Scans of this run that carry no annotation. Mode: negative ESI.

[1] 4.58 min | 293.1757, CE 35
61.9871 (5.0); 71.0126 (7.2); 79.9560 (2.2); 96.9590 (3.1); 146.9650 (2.4); 192.1150 (4.8); 218.0942 (2.0); 220.1464 (44.7); 221.1542 (100.0); 221.8930 (3.2); 236.1051 (73.2); 293.1776 (25.5)

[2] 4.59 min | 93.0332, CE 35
65.0133 (2.0); 65.0385 (1.3); 65.9973 (1.9); 66.0337 (0.7); 73.0103 (5.5); 74.9895 (0.9); 93.0333 (100.0)

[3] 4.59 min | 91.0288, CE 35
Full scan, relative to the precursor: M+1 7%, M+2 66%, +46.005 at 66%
50.0024 (29.1); 59.0126 (1.7); 59.9660 (2.6); 64.0180 (5.0); 65.0133 (2.2); 74.9896 (22.4); 75.9611 (3.9); 91.0289 (100.0)

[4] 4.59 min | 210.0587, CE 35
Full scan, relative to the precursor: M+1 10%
63.9612 (13.1); 64.9690 (14.9); 92.0493 (8.2); 93.0331 (1.5); 141.0005 (76.3); 146.0963 (1.9); 156.0115 (60.8); 183.0668 (1.8); 210.0589 (100.0)

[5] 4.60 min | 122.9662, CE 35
53.0388 (9.5); 56.9945 (49.9); 58.0285 (15.2); 59.9840 (15.9); 64.0181 (12.5); 65.0133 (15.1); 81.0445 (100.0); 82.0286 (18.9); 82.9530 (14.6); 95.0603 (9.3); 103.9764 (10.5)

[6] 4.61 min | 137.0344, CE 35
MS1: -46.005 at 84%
65.9972 (4.7); 66.0337 (2.6); 79.9560 (4.3); 93.0446 (100.0); 103.9189 (2.2); 137.0345 (21.6)

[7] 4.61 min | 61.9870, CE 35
60.9919 (0.6); 61.9871 (100.0); 61.9952 (33.0)

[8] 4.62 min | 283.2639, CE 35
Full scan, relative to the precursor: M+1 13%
283.2640 (100.0)

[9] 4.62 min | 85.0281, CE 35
68.9550 (100.0); 85.0282 (56.3)

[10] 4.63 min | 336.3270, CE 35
58.0285 (5.4); 64.0155 (2.1); 67.0624 (1.8); 75.9014 (2.1); 84.9500 (1.9); 88.8904 (1.6); 130.0967 (1.9); 207.2236 (1.7); 223.0591 (2.8); 235.2316 (1.9); 254.9065 (2.2); 274.8814 (2.8); 318.8877 (3.9); 336.3272 (100.0)

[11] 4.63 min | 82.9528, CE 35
66.9580 (5.7); 82.9529 (100.0)

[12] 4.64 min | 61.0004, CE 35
60.9919 (100.0)

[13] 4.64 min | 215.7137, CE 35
65.9570 (11.7); 66.9648 (15.5); 68.9691 (12.1); 92.0493 (10.6); 132.1634 (8.3); 144.0081 (100.0); 146.0966 (11.8); 148.1123 (9.5); 150.1189 (9.4); 157.1712 (6.6)

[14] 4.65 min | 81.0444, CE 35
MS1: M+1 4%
51.9470 (0.5); 52.9964 (0.5); 64.0180 (5.5); 65.0133 (19.1); 81.0445 (100.0)

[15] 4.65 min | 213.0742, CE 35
63.9612 (9.9); 64.9690 (20.1); 65.9570 (0.5); 65.9684 (1.4); 66.9648 (0.9); 79.9562 (0.6); 92.0493 (2.4); 93.0527 (3.2); 136.0427 (2.9); 137.0463 (1.6); 141.0005 (3.5); 142.0041 (4.4); 146.0966 (0.9); 147.0998 (7.0); 148.1121 (1.2); 149.1155 (11.7); 156.0114 (1.3); 157.0152 (2.0); 213.0779 (100.0)

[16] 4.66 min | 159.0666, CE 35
59.0125 (4.6); 61.9872 (14.5); 65.0132 (21.3); 69.0399 (2.9); 69.0593 (3.0); 69.0929 (3.0); 70.1013 (2.7); 74.9926 (9.9); 78.9176 (100.0); 83.0490 (3.9); 91.0288 (6.2); 93.0527 (12.8); 97.0283 (12.5); 97.0647 (8.2); 106.0398 (12.3); 113.0961 (6.0); 115.0753 (6.0); 118.0400 (10.2); 118.9408 (36.0); 132.0556 (22.4); 136.9516 (10.1); 159.0662 (35.9)

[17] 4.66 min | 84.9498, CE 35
68.9550 (5.8); 84.9499 (100.0)

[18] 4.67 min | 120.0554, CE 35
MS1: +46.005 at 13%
61.9871 (3.8); 65.0132 (2.8); 79.0287 (5.5); 79.9560 (2.4); 87.9997 (2.2); 112.8757 (1.9); 120.0555 (100.0)

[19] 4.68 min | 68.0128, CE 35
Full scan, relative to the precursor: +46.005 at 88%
50.0024 (38.5); 52.9769 (1.3); 55.6520 (1.3); 56.4280 (1.3); 63.7119 (1.7); 65.9973 (2.1); 68.0129 (100.0)

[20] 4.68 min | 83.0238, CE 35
66.9580 (44.8); 83.0238 (100.0)

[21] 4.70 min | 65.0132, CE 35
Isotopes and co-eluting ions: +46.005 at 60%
55.9836 (0.6); 65.0133 (100.0)

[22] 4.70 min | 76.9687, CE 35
59.9660 (3.9); 59.9841 (3.0); 76.9688 (100.0)

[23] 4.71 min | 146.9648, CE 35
61.9871 (100.0); 65.0132 (2.2); 105.0446 (3.0); 106.0400 (2.2); 119.0238 (3.1); 120.0554 (2.1)

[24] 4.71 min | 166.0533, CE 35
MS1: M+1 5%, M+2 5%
79.9561 (46.9); 80.9640 (3.7); 166.0535 (100.0)

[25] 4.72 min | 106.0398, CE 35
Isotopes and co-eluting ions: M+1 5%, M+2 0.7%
59.9953 (3.4); 64.0181 (11.2); 65.0133 (15.6); 75.9579 (0.7); 79.0288 (1.0); 96.0128 (0.8); 106.0399 (100.0)

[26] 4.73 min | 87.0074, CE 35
51.0384 (14.4); 87.0075 (100.0)

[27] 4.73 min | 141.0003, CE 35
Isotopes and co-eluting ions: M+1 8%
59.9681 (4.6); 63.9612 (33.2); 69.9505 (6.9); 74.9925 (100.0); 93.0334 (8.2); 96.9754 (7.0); 123.9637 (4.3); 129.1066 (5.2); 141.0005 (29.2)

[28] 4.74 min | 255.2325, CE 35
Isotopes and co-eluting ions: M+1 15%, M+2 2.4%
255.2329 (100.0)

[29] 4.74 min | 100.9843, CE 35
56.9945 (100.0); 58.0285 (49.0); 60.0439 (26.9); 60.9919 (35.4); 74.9925 (43.9); 81.9276 (26.7); 82.0477 (26.6); 84.9500 (38.0); 88.0727 (29.6); 96.0118 (26.1)

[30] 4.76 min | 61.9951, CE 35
60.9919 (0.7); 61.9871 (100.0); 61.9952 (32.9)

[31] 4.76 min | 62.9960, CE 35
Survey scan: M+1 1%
60.9919 (0.6); 62.9961 (100.0)

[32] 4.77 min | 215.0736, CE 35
64.9689 (0.8); 65.9570 (9.9); 66.9648 (22.9); 92.0493 (2.3); 93.0527 (3.5); 94.0366 (0.6); 138.0385 (3.1); 139.0417 (1.6); 142.9962 (3.6); 143.9997 (4.7); 144.0081 (5.0); 147.0999 (7.9); 149.1155 (13.2); 158.0072 (2.2); 159.0107 (2.1); 171.0195 (0.6); 172.0030 (1.0); 215.0735 (100.0)

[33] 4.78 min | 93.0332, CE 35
65.0133 (2.9); 65.0384 (2.4); 65.9973 (1.4); 73.0102 (4.3); 74.9895 (1.1); 78.9408 (0.7); 85.9150 (0.6); 93.0333 (100.0)

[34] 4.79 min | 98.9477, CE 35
70.9609 (0.6); 82.9529 (2.1); 98.9478 (100.0)

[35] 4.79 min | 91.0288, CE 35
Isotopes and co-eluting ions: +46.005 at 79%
50.0024 (25.8); 59.0126 (2.2); 59.9660 (5.3); 64.0055 (1.8); 64.0181 (4.4); 65.0134 (2.0); 74.9895 (32.2); 75.9609 (3.5); 78.9747 (1.8); 80.9106 (1.7); 91.0289 (100.0)

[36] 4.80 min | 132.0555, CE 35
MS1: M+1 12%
51.9415 (7.6); 64.0181 (7.8); 65.0133 (20.2); 67.0289 (83.5); 77.0132 (8.3); 81.0446 (24.6); 91.0289 (97.6); 92.9838 (7.9); 93.0002 (15.4); 105.0446 (42.9); 132.0556 (100.0)

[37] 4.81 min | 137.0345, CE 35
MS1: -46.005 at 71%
65.9972 (5.4); 93.0446 (100.0); 108.0382 (2.7); 109.0356 (4.6); 137.0345 (24.6)

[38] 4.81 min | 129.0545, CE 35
83.0489 (100.0); 85.0646 (43.0); 111.0438 (31.3); 129.0547 (83.2)

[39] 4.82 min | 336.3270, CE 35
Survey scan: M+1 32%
58.0286 (4.4); 60.0573 (1.5); 69.0185 (1.6); 69.0437 (1.3); 69.0582 (1.6); 105.9155 (1.5); 110.0229 (1.6); 162.1595 (1.7); 176.0435 (1.6); 226.9110 (2.2); 274.8813 (3.3); 336.3273 (100.0)

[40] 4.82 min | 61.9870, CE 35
60.9919 (0.6); 61.9871 (100.0); 61.9952 (33.4)

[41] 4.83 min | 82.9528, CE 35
66.9580 (5.4); 82.9529 (100.0)

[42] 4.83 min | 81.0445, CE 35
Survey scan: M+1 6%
64.0180 (6.5); 65.0133 (19.1); 81.0445 (100.0)

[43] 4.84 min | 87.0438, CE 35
60.0809 (3.8); 68.9338 (3.6); 68.9844 (3.8); 69.0960 (3.9); 78.9047 (3.9); 87.0439 (100.0)

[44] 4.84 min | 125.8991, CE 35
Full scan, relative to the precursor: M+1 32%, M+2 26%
55.5779 (1.7); 72.2773 (2.4); 72.2795 (2.8); 72.3581 (2.4); 111.6780 (2.7); 118.4241 (2.0); 125.8987 (100.0)

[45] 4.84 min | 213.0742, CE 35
63.9612 (9.1); 64.9690 (20.7); 65.9684 (1.5); 66.9649 (0.9); 79.9562 (0.6); 92.0493 (3.5); 93.0527 (3.5); 134.0271 (0.5); 136.0427 (2.8); 137.0463 (2.1); 141.0005 (3.3); 142.0042 (4.7); 146.0966 (0.9); 147.0999 (7.0); 148.1122 (1.5); 149.1155 (11.5); 156.0115 (1.7); 157.0154 (1.9); 213.0780 (100.0)

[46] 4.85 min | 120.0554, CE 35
60.9899 (2.9); 61.9871 (9.0); 69.0020 (3.5); 69.0203 (2.6); 69.0457 (2.9); 72.0026 (3.3); 72.0572 (3.1); 74.9865 (3.3); 79.0289 (5.1); 120.0556 (100.0)

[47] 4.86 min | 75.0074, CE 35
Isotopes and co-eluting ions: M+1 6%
50.4795 (4.1); 58.4274 (4.3); 59.9661 (21.4); 63.4004 (4.7); 63.4910 (5.3); 66.1640 (5.7); 75.0075 (100.0)

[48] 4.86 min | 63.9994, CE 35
55.0131 (2.9); 63.9994 (100.0)

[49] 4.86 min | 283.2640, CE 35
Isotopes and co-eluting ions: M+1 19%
283.2642 (100.0)

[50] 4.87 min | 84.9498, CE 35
68.9550 (5.0); 84.9499 (100.0)

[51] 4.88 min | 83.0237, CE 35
66.9580 (40.5); 83.0238 (100.0)

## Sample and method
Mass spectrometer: Q Exactive
Study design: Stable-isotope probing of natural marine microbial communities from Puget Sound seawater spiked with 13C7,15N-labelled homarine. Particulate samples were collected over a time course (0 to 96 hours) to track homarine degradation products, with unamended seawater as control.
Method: HILIC negative mode DDA
Setting: Puget Sound seawater, 8 m depth, summer
Treatment: 13C7,15N-labelled homarine
Material: marine particulate matter on filter
Latitude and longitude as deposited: 48.15 N, 123.01 W
Dose: 90 nM
Time: 48 hours
Project: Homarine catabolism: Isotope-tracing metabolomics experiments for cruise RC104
